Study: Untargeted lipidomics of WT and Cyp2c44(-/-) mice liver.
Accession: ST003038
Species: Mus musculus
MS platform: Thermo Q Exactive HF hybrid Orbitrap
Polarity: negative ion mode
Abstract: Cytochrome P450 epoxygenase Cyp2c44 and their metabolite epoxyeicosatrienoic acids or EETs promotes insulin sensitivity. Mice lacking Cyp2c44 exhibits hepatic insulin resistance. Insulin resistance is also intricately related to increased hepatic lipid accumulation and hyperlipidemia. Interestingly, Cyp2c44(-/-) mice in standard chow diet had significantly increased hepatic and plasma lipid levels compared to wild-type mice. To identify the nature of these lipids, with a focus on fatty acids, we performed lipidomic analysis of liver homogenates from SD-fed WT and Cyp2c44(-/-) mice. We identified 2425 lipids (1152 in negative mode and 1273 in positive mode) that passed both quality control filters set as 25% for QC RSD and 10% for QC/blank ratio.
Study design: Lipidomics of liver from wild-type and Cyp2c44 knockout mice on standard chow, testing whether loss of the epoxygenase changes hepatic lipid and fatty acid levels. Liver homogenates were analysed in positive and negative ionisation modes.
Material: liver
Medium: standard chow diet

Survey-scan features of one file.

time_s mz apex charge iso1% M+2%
249 391.1625 8.4e4 - - -
249 515.3597 8.2e4 - - -
250 656.3179 3.7e5 1 32 -
250 1155.6643 3.1e5 1 68 -
250 578.3020 1.6e5 - - -
250 602.3019 1.4e5 1 52 -
250 455.3023 1.3e5 - - -
250 419.1936 1.2e5 - - -
250 381.2653 1.1e5 - - -
251 680.3180 2.8e5 - - -
251 507.2730 2.7e5 - - -
251 436.2529 1.7e5 - - -
253 327.2546 4.2e5 1 22 -
254 365.2701 8.8e5 1 25 -
254 439.3068 2.4e5 1 32 -
254 465.3226 1.5e5 - - -
254 387.2160 1.2e5 - - -
254 569.3693 1.2e5 - - -
254 555.3540 1.0e5 - - -
254 582.2837 1.0e5 - - -
254 357.2080 9.3e4 - - -
254 391.2858 8.6e4 - - -
255 1083.6634 1.1e6 1 66 22
255 632.3180 6.6e5 1 33 -
255 504.3091 3.9e5 1 32 -
255 554.3023 3.5e5 - - -
255 497.3491 3.0e5 1 29 -
255 838.5612 2.8e5 - - -
255 862.5608 2.4e5 1 52 -
255 467.3378 2.4e5 1 35 -
255 513.3434 1.9e5 - - -
255 385.2604 1.7e5 - - -
255 485.3492 1.6e5 - - -
255 365.2337 1.2e5 - - -
255 557.3699 1.1e5 - - -
255 523.3645 1.1e5 - - -
255 556.3004 1.1e5 - - -
255 459.2240 9.1e4 - - -
255 471.3330 8.7e4 - - -
255 641.3904 8.2e4 - - -
255 595.3852 7.9e4 - - -
255 357.3018 7.6e4 - - -
256 293.1797 2.8e5 - - -
256 483.3334 2.2e5 1 30 -
256 561.0113 2.1e5 - - -
256 345.2343 1.7e5 - - -
256 379.2051 1.3e5 - - -
256 844.5150 1.2e5 - - -
256 457.2217 1.2e5 - - -
256 543.3908 1.0e5 - - -
256 678.3096 9.7e4 - - -
256 583.3854 9.5e4 - - -
256 325.2177 8.6e4 - - -
256 299.2235 8.5e4 - - -
256 485.2776 8.3e4 - - -
256 526.3121 8.3e4 - - -
256 615.4110 8.1e4 - - -
256 609.4012 7.8e4 - - -
257 1019.6114 8.7e5 1 65 24
257 250.1449 6.5e5 1 13 -
257 441.3228 4.4e5 - - -
257 385.2967 2.2e5 1 28 -
257 453.3017 2.2e5 - - -
257 303.2337 2.1e5 - - -
257 500.4834 1.6e5 - - -
257 539.3581 1.5e5 1 36 -
257 499.3075 1.4e5 - - -
257 413.2914 1.2e5 - - -
257 300.9627 1.2e5 - - -
257 503.0721 1.2e5 - - -
257 509.3488 1.0e5 - - -
257 489.2343 9.2e4 - - -
257 259.1552 8.7e4 - - -
257 359.1358 8.5e4 - - -
257 329.1252 8.5e4 - - -
257 687.4658 8.4e4 - - -
258 1025.5650 8.3e5 1 65 22
258 321.2441 6.8e5 1 17 -
258 1049.5646 6.5e5 1 61 -
258 592.2657 4.2e5 1 36 -
258 1001.5643 3.3e5 1 64 -
258 568.2653 3.3e5 1 30 -
258 425.2919 1.8e5 - - -
258 489.2771 1.5e5 - - -
258 497.5089 1.2e5 - - -
258 355.2499 1.2e5 - - -
258 662.9512 1.1e5 - - -
258 501.2375 1.0e5 - - -
258 495.3331 1.0e5 - - -
258 259.0825 9.5e4 - - -
258 373.2238 8.2e4 - - -
258 451.3068 8.1e4 - - -
258 492.3343 7.8e4 - - -
258 263.1139 7.7e4 - - -
261 389.2340 1.5e5 - - -
262 359.2234 1.6e5 - - -
262 653.3015 1.0e5 - - -
263 369.3016 1.1e6 1 23 -
263 395.3172 3.0e5 1 25 -
263 656.3183 2.3e5 - - -
263 498.3212 1.0e5 - - -
264 544.2664 2.6e5 1 28 -
264 468.3328 1.0e5 - - -
264 483.2952 9.4e4 - - -
265 335.2239 8.7e4 - - -
265 433.1260 8.1e4 - - -
267 311.2602 5.0e5 1 21 -
267 381.3019 4.1e5 1 23 -
267 552.2742 3.4e5 - - -
267 493.2637 3.2e5 1 29 -
267 525.3045 1.3e5 - - -
267 305.1766 9.8e4 - - -
268 317.2129 2.8e5 - - -
268 371.3175 2.1e5 1 27 -
269 411.3123 7.1e5 1 26 -
269 429.3229 1.1e5 - - -
269 583.3480 7.7e4 - - -
270 469.3540 5.5e5 1 29 -
270 568.2653 2.8e5 1 31 -
270 553.3754 1.3e5 1 34 -
270 594.2811 8.2e4 - - -
271 632.3181 5.2e5 1 33 -
271 1019.6120 5.2e5 1 54 -
271 379.2860 4.0e5 1 27 -
271 1083.6642 3.9e5 1 67 -
271 554.3025 2.6e5 1 23 28
271 504.3096 2.3e5 - - -
271 371.2596 2.1e5 1 30 -
271 313.2757 1.9e5 - - -
271 243.1966 1.6e5 - - -
271 412.2533 1.3e5 - - -
271 285.0986 8.6e4 - - -
271 531.2882 8.2e4 - - -
273 458.2372 1.5e5 - - -
273 453.2861 1.4e5 - - -
273 399.3125 8.7e4 - - -
274 442.3260 1.2e5 - - -
274 552.3319 1.0e5 - - -
274 627.4111 8.4e4 - - -
275 341.2705 1.8e5 - - -
275 527.3590 1.7e5 1 35 -
276 571.2892 1.0e6 1 27 8
276 614.3465 5.6e5 1 36 -
276 542.3478 1.8e5 1 42 28
277 496.2689 6.0e5 1 28 -
277 345.2444 2.5e5 1 25 -
277 298.2477 1.6e5 - - -
278 434.2376 1.0e6 1 31 -
278 528.2738 3.3e5 - - -
278 301.2181 1.1e5 - - -
278 387.2166 7.7e4 - - -
280 544.2664 2.6e5 - - -
280 371.2598 1.9e5 1 26 -
280 323.0971 1.6e5 - - -
280 368.0939 1.3e5 - - -
280 223.1707 1.0e5 - - -
280 648.3526 9.7e4 - - -
281 456.3335 5.0e5 1 25 -
281 392.2928 8.4e4 - - -
282 293.2129 6.7e5 1 19 -
282 411.2162 1.4e5 - - -
282 379.2058 1.0e5 - - -
282 457.2231 8.7e4 - - -
283 438.2633 5.1e5 1 23 -
283 406.2734 1.8e5 - - -
283 658.3347 1.2e5 - - -
284 347.2599 6.2e5 1 20 -
284 257.2126 2.7e5 1 17 -
284 493.2971 1.5e5 - - -
284 225.0133 1.2e5 - - -
284 668.3789 8.5e4 - - -
287 614.3469 5.3e5 1 33 -
287 299.2600 3.2e5 1 22 -
287 461.2680 1.3e5 - - -
287 662.3683 9.7e4 - - -
288 303.2010 1.7e5 - - -
288 580.2891 8.3e4 - - -
289 552.3319 6.7e5 1 34 8
289 407.1887 8.4e4 - - -
291 597.3051 4.6e5 1 29 -
291 269.2127 3.8e5 1 17 -
291 323.2602 3.8e5 1 24 -
292 522.2843 2.0e5 - - -
292 669.3250 1.2e5 - - -
294 509.2891 8.5e5 1 26 -
294 506.2893 7.6e5 1 27 -
294 381.3020 5.0e5 1 23 -
294 321.2444 1.5e5 - - -
294 325.2757 1.3e5 - - -
294 248.9608 1.3e5 - - -
294 445.2731 1.2e5 - - -
294 568.3619 1.0e5 - - -
295 526.2947 9.5e5 1 29 -
295 337.2066 2.2e5 - - -
295 374.3284 9.1e4 - - -
296 483.2739 3.9e5 1 23 -
296 479.3384 2.0e5 - - -
296 714.3844 1.5e5 1 43 -
296 698.3886 9.9e4 - - -
296 752.4000 8.1e4 - - -
298 464.2786 4.8e5 1 24 -
298 271.2282 3.8e5 1 15 -
298 373.1663 8.1e4 - - -
299 480.2738 7.9e5 1 21 -
299 608.3188 5.4e5 - - -
299 1035.6647 3.3e5 - - -
299 264.1608 2.8e5 1 20 -
299 480.3095 2.8e5 1 29 -
299 530.3032 2.6e5 - - -
299 347.2599 2.5e5 1 28 -
299 614.3458 1.7e5 - - -
299 362.1552 1.2e5 - - -
299 728.3998 8.7e4 - - -
300 590.3105 5.5e5 1 30 -
300 393.3019 1.3e5 - - -
300 683.4367 7.7e4 - - -
301 451.3437 3.5e5 1 29 -
301 550.3522 1.7e5 1 45 -
301 412.3159 7.7e4 - - -
302 650.3681 1.9e5 1 41 -
302 784.4268 1.7e5 1 42 -
302 494.2893 1.6e5 - - -
302 798.4439 1.4e5 1 41 -
302 664.3473 1.2e5 - - -
302 231.1241 9.3e4 - - -
302 585.4014 8.4e4 - - -
304 450.2633 2.2e5 - - -
304 299.0966 1.9e5 - - -
304 444.3336 1.7e5 - - -
304 626.3318 1.7e5 - - -
304 539.3217 1.5e5 - - -
304 344.0940 1.4e5 - - -
304 648.3528 8.8e4 - - -
305 502.2949 1.3e6 1 27 -
305 339.2007 1.2e6 1 22 -
305 582.3053 1.3e5 - - -
305 610.3369 8.2e4 - - -
305 654.3627 7.9e4 - - -
305 652.3475 7.6e4 - - -
306 526.2946 5.3e5 1 31 -
306 532.3049 3.0e5 - - -
306 664.3837 2.2e5 1 45 -
306 200.1197 1.3e5 - - -
307 373.2754 3.6e5 1 27 -
307 319.2286 3.6e5 - - -
307 417.2124 2.0e5 - - -
307 511.3267 1.7e5 - - -
307 734.3892 1.0e5 - - -
307 407.3173 9.2e4 - - -
307 954.4472 8.9e4 - - -
307 962.5257 8.6e4 - - -
308 616.3621 4.4e5 - - -
308 509.2893 2.3e5 - - -
308 520.2663 2.1e5 - - -
308 337.2759 1.6e5 - - -
308 684.3752 1.4e5 1 43 -
308 890.4655 1.2e5 - - -
308 768.3954 1.2e5 - - -
308 670.3581 1.1e5 - - -
308 748.4054 1.0e5 - - -
308 710.3901 9.5e4 - - -
308 666.3635 9.3e4 - - -
310 696.3736 3.9e5 1 38 -
310 383.2811 3.4e5 1 27 -
310 409.2366 1.9e5 - - -
310 680.3780 1.7e5 - - -
310 860.4949 8.3e4 - - -
311 594.3411 1.1e6 1 32 -
311 506.2890 3.6e5 - - -
311 634.3347 3.5e5 - - -
311 616.3259 1.9e5 - - -
311 362.1551 1.8e5 - - -
311 922.4570 1.4e5 - - -
311 1010.5102 9.9e4 - - -
311 978.5203 9.1e4 - - -
311 859.4819 8.8e4 - - -
311 780.4315 7.6e4 - - -
311 627.4477 7.6e4 - - -
312 678.3629 1.6e5 - - -
312 556.3182 1.6e5 - - -
312 437.3282 1.4e5 - - -
312 537.3801 1.0e5 - - -
312 641.4267 8.9e4 - - -
312 653.4620 8.5e4 - - -
313 416.2810 5.1e5 - - -
313 608.3557 4.7e5 - - -
313 506.3240 1.7e5 - - -
313 249.1859 1.2e5 - - -
314 612.3515 3.1e5 - - -
315 532.3006 5.9e5 1 31 -
315 544.4779 4.7e5 - - -
315 538.2178 4.2e5 - - -
315 300.9620 3.1e5 - - -
315 510.2844 2.8e5 - - -
315 258.9162 2.7e5 - - -
315 1025.6349 2.7e5 - - -
315 584.3554 2.0e5 - - -
315 258.9244 1.8e5 - - -
315 557.3213 1.6e5 - - -
315 259.1675 1.6e5 - - -
315 762.4207 1.2e5 - - -
315 493.3541 1.2e5 - - -
315 598.4392 1.1e5 - - -
315 419.2299 8.1e4 - - -
316 968.6167 4.1e5 - - -
316 1103.6492 3.6e5 1 46 -
316 336.2551 2.9e5 - - -
316 692.3781 1.1e5 - - -
317 395.3170 6.2e5 1 25 -
317 432.3335 4.8e5 - - -
318 345.2440 1.1e6 - - -
318 656.3784 9.6e5 1 34 -
318 552.2939 8.1e5 1 23 -
318 1119.6842 3.4e5 1 55 -
318 423.3121 1.8e5 - - -
318 597.4015 1.5e5 - - -
318 513.3810 1.0e5 - - -
318 413.2551 9.7e4 - - -
318 229.0717 9.0e4 - - -
318 678.3618 8.3e4 - - -
320 642.3621 1.1e6 1 33 -
320 485.3369 5.8e5 - - -
320 413.3280 5.1e5 - - -
320 275.2019 4.6e5 - - -
320 321.2441 3.0e5 - - -
320 722.3896 1.8e5 - - -
320 776.4355 1.7e5 - - -
320 856.4608 1.6e5 - - -
320 690.3999 1.5e5 - - -
320 399.3491 1.2e5 - - -
320 399.3126 1.1e5 - - -
320 426.3312 1.1e5 - - -
320 774.4197 1.1e5 - - -
320 375.1279 1.1e5 - - -
320 385.1871 8.0e4 - - -
321 407.3170 8.2e5 - - -
321 439.3430 6.4e5 1 30 -
321 481.3531 2.7e5 - - -
321 718.3935 2.6e5 1 46 -
321 628.3480 2.5e5 - - -
321 499.3647 2.1e5 - - -
321 590.3104 1.8e5 - - -
321 560.2986 1.8e5 - - -
321 1010.5111 1.7e5 - - -
321 620.3566 1.4e5 - - -
321 311.1507 8.4e4 - - -
322 726.4206 7.7e5 1 47 -
322 947.6112 7.1e5 1 57 -
322 524.2993 4.1e5 1 23 -
322 341.3065 3.7e5 1 28 -
322 285.2437 1.9e5 - - -
322 706.3942 1.4e5 - - -
322 217.0718 1.0e5 - - -
322 713.4843 8.2e4 - - -
323 520.2654 8.5e5 1 27 -
323 891.4726 5.7e5 1 47 -
323 589.2264 3.3e5 - - -
323 652.3836 2.7e5 1 59 -
323 453.2526 2.4e5 - - -
323 927.5478 1.9e5 - - -
323 405.2140 8.2e4 - - -
324 255.2327 4.2e5 - - -
324 566.2737 2.4e5 - - -
324 552.2051 2.0e5 - - -
324 415.2705 1.4e5 - - -
324 634.3727 1.3e5 - - -
324 536.2403 1.2e5 - - -
324 289.0934 8.9e4 - - -
324 697.4534 7.6e4 - - -
325 572.3836 1.1e6 - - -
325 458.3490 7.6e5 1 28 -
325 732.4099 2.5e5 1 45 -
325 1426.9141 2.2e5 - - -
325 427.3067 2.0e5 - - -
325 371.3170 1.4e5 - - -
325 686.3668 1.3e5 - - -
325 857.4653 1.2e5 - - -
325 708.4089 1.1e5 - - -
326 592.3618 9.0e5 1 36 -
326 1087.6957 8.2e5 - - -
326 634.3345 5.1e5 1 30 -
326 568.3256 4.9e5 - - -
326 319.2284 4.6e5 - - -
326 506.3254 4.0e5 1 33 -
326 556.3173 3.6e5 - - -
326 466.2934 2.8e5 - - -
326 989.5846 1.2e5 - - -
326 555.3520 9.6e4 - - -
328 295.2284 1.1e6 1 20 -
328 554.3094 1.1e6 1 31 -
328 528.3099 1.1e6 1 30 -
328 437.3637 4.5e5 1 27 -
328 922.4575 2.9e5 1 48 -
328 682.3939 2.6e5 1 37 -
328 269.2123 2.4e5 - - -
328 540.2966 2.3e5 - - -
328 720.4095 2.1e5 1 49 -
328 648.3515 2.0e5 - - -
328 928.5217 1.2e5 - - -
329 650.3673 7.3e5 1 36 -
